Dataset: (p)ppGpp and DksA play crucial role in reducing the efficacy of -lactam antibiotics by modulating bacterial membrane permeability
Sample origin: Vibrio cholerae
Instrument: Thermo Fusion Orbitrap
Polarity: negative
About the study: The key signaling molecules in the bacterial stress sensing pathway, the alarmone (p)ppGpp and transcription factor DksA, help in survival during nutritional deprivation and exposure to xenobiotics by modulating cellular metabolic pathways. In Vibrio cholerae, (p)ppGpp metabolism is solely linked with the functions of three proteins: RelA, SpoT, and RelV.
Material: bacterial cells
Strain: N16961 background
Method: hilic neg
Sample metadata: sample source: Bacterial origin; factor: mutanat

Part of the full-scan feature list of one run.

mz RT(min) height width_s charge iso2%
254.901 6.29 1.6e4 16 - -
475.131 6.29 1.4e4 19 - -
343.091 6.29 1.4e4 12 - -
228.028 6.29 1.2e4 30 - -
790.918 6.29 1.2e4 14 - -
426.022 6.29 1.1e4 23 - -
214.012 6.29 1.0e4 16 - -
320.110 6.29 9.6e3 9 - -
223.001 6.29 7.4e3 14 - -
549.063 6.31 4.8e4 12 1 -
145.098 6.31 2.7e4 12 - -
599.019 6.31 2.1e4 9 - -
143.035 6.31 2.0e4 14 - -
420.022 6.31 1.8e4 9 - -
737.072 6.31 1.4e4 9 - -
554.307 6.31 1.4e4 9 2 -
481.097 6.31 1.2e4 7 - -
554.123 6.31 9.3e3 7 - -
280.995 6.31 9.2e3 7 - -
404.105 6.31 9.0e3 7 - -
97.029 6.31 8.5e3 9 - -
319.044 6.31 7.5e3 12 - -
125.024 6.31 5.7e3 43 - -
462.922 6.31 4.7e3 11 - -
387.010 6.34 5.8e4 11 - -
221.067 6.34 5.7e4 11 - -
252.952 6.34 4.1e4 11 - -
236.957 6.34 3.7e4 14 - -
296.978 6.34 3.5e4 16 - -
285.086 6.34 3.5e4 9 - -
113.035 6.34 3.4e4 11 - -
699.116 6.34 2.4e4 7 - -
617.029 6.34 2.2e4 11 - -
281.088 6.34 2.1e4 11 - -
575.019 6.34 2.1e4 7 - -
752.962 6.34 2.1e4 11 - -
476.958 6.34 1.8e4 14 - -
114.020 6.34 1.8e4 14 - -
263.077 6.34 1.8e4 9 - -
266.070 6.34 1.7e4 11 - -
499.107 6.34 1.6e4 11 - -
229.023 6.34 1.5e4 9 - -
726.842 6.34 1.5e4 12 - -
169.877 6.34 1.2e4 7 - -
424.966 6.34 1.2e4 12 - -
672.996 6.34 1.1e4 7 - -
88.004 6.34 8.5e3 58 - -
202.012 6.34 7.5e3 7 - -
494.930 6.34 7.4e3 9 - -
194.937 6.34 7.0e3 7 - -
385.066 6.34 6.8e3 11 - -
477.042 6.34 6.8e3 9 - -
173.093 6.34 6.2e3 9 - -
180.088 6.34 6.2e3 28 - -
257.917 6.34 6.2e3 16 - -
828.874 6.34 5.5e3 11 - -
196.895 6.37 5.9e4 11 - -
556.165 6.37 5.8e4 9 - -
590.909 6.37 5.3e4 12 - -
98.974 6.37 2.7e4 16 - -
670.033 6.37 2.2e4 7 - -
572.055 6.37 2.1e4 7 - -
410.002 6.37 2.0e4 9 - -
507.979 6.37 2.0e4 7 - -
174.947 6.37 1.9e4 20 - -
707.988 6.37 1.8e4 7 - -
140.012 6.37 1.2e4 7 - -
215.046 6.37 1.1e4 7 - -
233.030 6.37 9.9e3 9 - -
574.935 6.37 7.9e3 11 - -
196.951 6.37 7.8e3 12 - -
258.183 6.37 6.9e3 12 - -
431.984 6.37 6.2e3 7 - -
258.039 6.40 3.9e4 16 - -
447.958 6.40 3.7e4 11 - -
610.011 6.40 2.5e4 9 - -
512.034 6.40 2.4e4 11 - -
378.981 6.40 2.3e4 18 - -
545.936 6.40 1.7e4 9 - -
485.915 6.40 1.7e4 7 - -
558.182 6.40 1.7e4 11 - -
174.088 6.40 1.7e4 9 - -
334.008 6.40 1.7e4 7 - -
296.052 6.40 1.6e4 7 - -
267.074 6.40 1.5e4 21 - -
287.981 6.40 1.3e4 11 - -
688.886 6.40 1.3e4 9 - -
131.082 6.40 1.3e4 11 - -
583.892 6.40 1.1e4 7 - -
612.891 6.40 1.0e4 12 - -
198.918 6.40 9.2e3 18 - -
164.957 6.40 6.0e3 18 - -
246.950 6.40 5.3e3 16 - -
178.973 6.43 4.3e4 35 - -
628.865 6.43 2.8e4 14 - -
271.105 6.43 1.6e4 12 - -
498.161 6.43 1.4e4 9 - -
387.093 6.43 1.3e4 9 - -
439.096 6.43 1.3e4 9 - -
514.914 6.43 1.2e4 16 - -
252.039 6.43 1.1e4 14 - -
196.945 6.43 9.8e3 25 - -
432.911 6.43 8.2e3 20 - -
662.766 6.43 8.1e3 11 - -
862.775 6.43 7.0e3 7 - -
234.901 6.43 6.9e3 20 - -
710.869 6.43 6.5e3 7 - -
257.240 6.43 5.6e3 46 - -
316.981 6.43 5.5e3 7 - -
428.856 6.46 3.6e4 23 - -
530.888 6.46 3.5e4 16 - -
214.892 6.46 2.3e4 20 - -
564.789 6.46 2.1e4 14 - -
216.928 6.46 2.0e4 20 - -
180.931 6.46 1.7e4 28 - -
602.746 6.46 1.5e4 12 - -
666.821 6.46 1.5e4 16 - -
468.888 6.46 1.3e4 12 - -
312.869 6.46 1.1e4 14 - -
764.798 6.46 1.1e4 14 - -
700.722 6.46 9.7e3 12 - -
650.848 6.46 8.1e3 11 - -
572.899 6.46 6.5e3 16 - -
470.886 6.46 6.1e3 14 - -
177.040 6.46 5.3e3 30 - -
722.704 6.46 5.1e3 11 - -
368.835 6.49 5.6e4 16 - -
318.131 6.49 4.5e4 11 - -
466.812 6.49 3.3e4 14 - -
504.768 6.49 2.6e4 12 - -
314.906 6.49 2.5e4 39 - -
450.838 6.49 1.3e4 20 - -
332.878 6.49 1.2e4 18 - -
640.701 6.49 1.1e4 9 - -
604.821 6.49 1.0e4 9 - -
406.791 6.49 1.0e4 14 - -
586.771 6.49 1.0e4 11 - -
624.728 6.49 9.5e3 9 - -
350.825 6.49 8.2e3 12 - -
542.724 6.49 7.8e3 11 - -
190.039 6.49 7.2e3 9 - -
588.847 6.49 6.4e3 9 - -
568.844 6.49 6.1e3 14 - -
684.748 6.49 5.4e3 11 - -
776.634 6.49 5.4e3 7 - -
140.035 6.49 4.9e3 7 - -
352.861 6.52 2.5e4 12 - -
474.922 6.52 1.7e4 18 - -
106.041 6.52 1.5e4 55 - -
488.794 6.52 1.4e4 14 - -
578.701 6.52 1.0e4 14 - -
580.698 6.52 9.3e3 11 - -
156.925 6.52 8.7e3 14 - -
518.698 6.52 8.3e3 14 - -
316.864 6.52 8.0e3 12 - -
288.825 6.52 7.4e3 20 - -
390.818 6.52 6.3e3 16 - -
526.750 6.52 6.1e3 11 - -
252.905 6.52 4.9e3 7 - -
306.835 6.55 4.0e4 28 - -
442.768 6.55 2.6e4 11 - -
172.899 6.55 2.2e4 30 - -
404.812 6.55 2.2e4 28 - -
154.928 6.55 2.2e4 28 - -
290.861 6.55 2.2e4 34 - -
308.833 6.55 1.9e4 27 - -
94.925 6.55 1.5e4 30 - -
268.879 6.55 1.2e4 28 - -
382.765 6.55 1.2e4 27 - -
406.810 6.55 1.1e4 34 - -
464.750 6.55 8.5e3 14 - -
516.701 6.55 8.3e3 12 - -
610.855 6.55 8.2e3 11 - -
540.745 6.55 7.5e3 32 - -
284.788 6.55 7.4e3 30 - -
418.724 6.55 7.2e3 25 - -
428.792 6.55 7.1e3 30 - -
127.076 6.55 5.8e3 41 - -
113.061 6.55 5.8e3 50 - -
173.082 6.55 5.6e3 37 - -
564.725 6.55 4.9e3 12 - -
246.832 6.55 4.7e3 25 - -
538.683 6.55 4.7e3 12 - -
250.133 6.58 5.9e4 7 - -
376.945 6.58 3.3e4 37 - -
252.130 6.58 1.9e4 7 - -
274.177 6.58 1.7e4 9 - -
388.838 6.58 1.7e4 34 - -
380.768 6.58 1.7e4 14 - -
412.883 6.58 1.5e4 35 - -
426.794 6.58 1.5e4 20 - -
344.791 6.58 1.3e4 34 - -
444.766 6.58 1.2e4 16 - -
562.727 6.58 1.0e4 12 - -
276.950 6.58 9.5e3 30 - -
360.971 6.58 9.0e3 35 - -
480.724 6.58 8.8e3 12 - -
266.817 6.58 7.7e3 28 - -
87.045 6.58 7.5e3 53 - -
159.102 6.58 7.4e3 57 - -
312.172 6.58 6.6e3 39 - -
500.727 6.58 6.4e3 19 - -
116.928 6.61 2.5e4 39 - -
512.878 6.61 1.0e4 12 - -
364.794 6.61 9.3e3 30 - -
137.024 6.61 9.2e3 43 - -
178.840 6.61 8.6e3 41 - -
187.098 6.61 7.5e3 16 - -
244.167 6.61 6.6e3 14 - -
420.721 6.61 5.6e3 30 - -
145.087 6.64 1.0e4 126 - -
112.985 6.64 1.0e4 55 - -
180.840 6.64 7.9e3 18 - -
268.814 6.64 6.5e3 27 - -
110.025 6.64 6.0e3 53 - -
478.745 6.64 5.8e3 30 - -
177.092 6.64 5.1e3 44 - -
699.116 6.67 2.8e4 9 1 -
737.072 6.67 2.6e4 9 - -
83.025 6.67 2.4e4 72 - -
220.971 6.67 1.4e4 35 - -
418.326 6.67 1.1e4 55 - -
721.099 6.67 9.1e3 7 - -
677.069 6.67 8.7e3 7 - -
775.028 6.67 7.4e3 7 - -
480.742 6.67 6.2e3 28 - -
813.003 6.67 6.0e3 7 - -
481.097 6.67 5.9e3 9 - -
130.051 6.67 4.8e3 39 - -
158.127 6.67 4.8e3 18 - -
675.072 6.70 3.1e4 9 - -
637.116 6.70 2.6e4 11 - -
425.130 6.70 2.5e4 7 - -
383.120 6.70 2.4e4 11 - -
443.141 6.70 1.6e4 11 - -
613.071 6.70 1.6e4 9 - -
221.067 6.70 1.5e4 11 - -
645.187 6.70 1.5e4 7 - -
713.028 6.70 1.3e4 7 - -
577.095 6.70 1.2e4 7 - -
135.031 6.70 1.2e4 53 - -
811.005 6.70 1.1e4 7 - -
759.138 6.70 1.1e4 9 - -
735.093 6.70 1.0e4 7 - -
647.145 6.70 7.9e3 7 - -
639.114 6.70 7.2e3 7 - -
112.023 6.70 7.1e3 57 - -
524.772 6.70 6.0e3 34 - -
222.968 6.70 5.5e3 32 - -
122.033 6.70 5.4e3 46 - -
167.877 6.73 1.7e4 65 - -
179.056 6.73 1.2e4 9 - -
137.035 6.73 1.1e4 48 - -
151.061 6.73 8.9e3 58 - -
416.215 6.73 8.0e3 9 - -
488.813 6.73 8.0e3 28 - -
234.158 6.73 6.8e3 41 - -
213.186 6.73 5.7e3 39 - -
123.009 6.73 5.3e3 43 - -
116.972 6.76 5.1e4 18 - -
345.178 6.76 1.5e4 7 - -
366.791 6.76 1.1e4 25 - -
282.791 6.76 9.0e3 32 - -
464.768 6.76 6.2e3 28 - -
151.040 6.76 5.9e3 46 - -
158.082 6.76 5.8e3 41 - -
163.040 6.76 5.8e3 34 - -
157.051 6.76 5.1e3 19 - -
560.748 6.76 5.0e3 19 - -
92.928 6.79 2.1e4 32 - -
118.969 6.79 1.9e4 30 - -
174.992 6.79 1.3e4 37 - -
486.816 6.79 1.2e4 19 - -
248.973 6.79 8.6e3 46 - -
143.915 6.79 8.5e3 35 - -
158.912 6.79 7.2e3 44 - -
94.980 6.79 6.8e3 28 - -
366.856 6.79 6.6e3 32 - -
171.874 6.79 6.6e3 37 - -
185.155 6.79 6.0e3 46 - -
244.835 6.79 5.6e3 30 - -
270.916 6.79 5.3e3 25 - -
380.889 6.79 4.9e3 34 - -
108.902 6.82 5.5e4 34 - -
159.965 6.82 1.2e4 23 - -
328.817 6.82 8.9e3 19 - -
430.855 6.82 8.6e3 41 - -
390.836 6.82 8.3e3 30 - -
548.816 6.82 7.1e3 19 - -
262.846 6.82 6.7e3 27 - -
462.771 6.82 6.5e3 27 - -
112.896 6.82 6.4e3 28 - -
135.895 6.82 5.7e3 37 - -
470.842 6.82 5.3e3 21 - -
372.864 6.82 4.8e3 14 - -
406.949 6.82 4.7e3 28 - -
110.899 6.85 3.8e4 34 - -
235.076 6.85 2.6e4 11 - -
91.030 6.85 1.3e4 48 - -
135.921 6.85 1.1e4 32 - -
292.859 6.85 8.6e3 32 - -
510.860 6.85 7.8e3 30 - -
256.882 6.85 7.6e3 23 - -
248.811 6.85 6.0e3 23 - -
608.837 6.85 5.4e3 21 - -
212.874 6.85 5.4e3 19 - -
622.749 6.85 5.0e3 25 - -
360.933 6.85 4.9e3 9 - -
391.021 6.88 1.0e4 51 - -
110.036 6.88 8.7e3 51 - -
166.051 6.88 7.8e3 51 - -
279.233 6.88 6.4e3 46 - -
92.025 6.88 5.5e3 35 - -
93.009 6.88 5.3e3 39 - -
118.918 6.88 5.2e3 32 - -
123.056 6.88 4.6e3 35 - -
134.894 6.91 4.1e4 9 - -
763.192 6.91 3.9e4 7 1 -
227.044 6.91 2.8e4 9 - -
823.213 6.91 2.4e4 9 - -
711.221 6.91 1.4e4 7 - -
799.169 6.91 1.1e4 9 - -
325.021 6.91 1.1e4 9 - -
300.977 6.91 9.2e3 7 - -
125.036 6.91 8.4e3 21 - -
140.986 6.91 7.4e3 39 - -
167.983 6.91 7.2e3 39 - -
119.947 6.91 5.7e3 25 - -
241.181 6.91 5.2e3 48 - -
242.985 6.91 4.8e3 32 - -
172.106 6.91 4.6e3 35 - -
115.076 6.94 4.0e4 78 - -
703.187 6.94 1.5e4 7 - -
176.843 6.94 1.3e4 41 - -
297.244 6.94 9.5e3 58 - -
180.840 6.94 9.1e3 23 - -
225.186 6.94 8.9e3 43 - -
199.134 6.94 7.8e3 145 - -
160.911 6.94 7.6e3 32 - -
205.160 6.94 7.4e3 46 - -
294.179 6.94 7.1e3 39 - -
378.228 6.94 6.7e3 27 - -
262.955 6.94 6.6e3 11 - -
143.991 6.94 6.4e3 23 - -
230.840 6.94 5.8e3 25 - -
162.940 6.94 4.9e3 14 - -
99.006 6.97 2.0e4 32 - -
254.885 6.97 1.6e4 23 - -
135.031 6.97 1.2e4 11 - -
236.919 6.97 1.1e4 18 - -
474.222 6.97 8.8e3 50 - -
185.082 6.97 7.6e3 46 - -
103.040 6.97 6.6e3 46 - -
213.150 6.97 5.8e3 41 - -
183.103 6.97 5.4e3 46 - -
112.999 6.97 5.2e3 48 - -
169.087 6.97 5.1e3 37 - -
155.071 6.97 5.0e3 37 - -
156.001 6.97 4.7e3 30 - -
178.843 6.99 1.4e4 39 - -
247.049 6.99 1.4e4 11 - -
185.118 6.99 1.2e4 76 - -
502.790 6.99 1.0e4 32 - -
117.056 6.99 9.9e3 19 - -
246.814 6.99 9.5e3 18 - -
230.023 6.99 8.3e3 11 - -
354.859 6.99 7.6e3 32 - -
172.958 6.99 7.1e3 27 - -
584.793 6.99 7.1e3 27 - -
368.893 6.99 7.0e3 19 - -
215.010 6.99 6.2e3 50 - -
602.764 6.99 5.3e3 21 - -
270.859 7.02 3.7e4 21 - -
376.906 7.02 1.9e4 14 - -
134.926 7.02 1.7e4 9 - -
169.877 7.02 1.7e4 39 - -
326.825 7.02 1.6e4 9 - -
272.856 7.02 1.6e4 23 - -
346.789 7.02 1.3e4 23 - -
435.270 7.02 1.2e4 55 - -
424.802 7.02 1.2e4 7 - -
432.873 7.02 8.9e3 11 - -
228.848 7.02 8.6e3 23 - -
328.823 7.02 7.4e3 11 - -
468.792 7.02 6.5e3 9 - -
272.838 7.02 4.7e3 19 - -
252.893 7.05 5.4e4 11 - -
350.870 7.05 4.4e4 11 - -
296.882 7.05 3.8e4 9 - -
394.860 7.05 3.7e4 11 - -
432.815 7.05 2.4e4 7 - -
334.838 7.05 2.4e4 7 - -
160.949 7.05 2.3e4 11 - -
370.833 7.05 2.0e4 14 - -
236.861 7.05 1.9e4 9 - -
116.959 7.05 1.7e4 7 - -
254.891 7.05 1.3e4 11 - -
468.810 7.05 1.1e4 16 - -
74.025 7.05 9.5e3 16 - -
566.769 7.05 5.6e3 9 - -
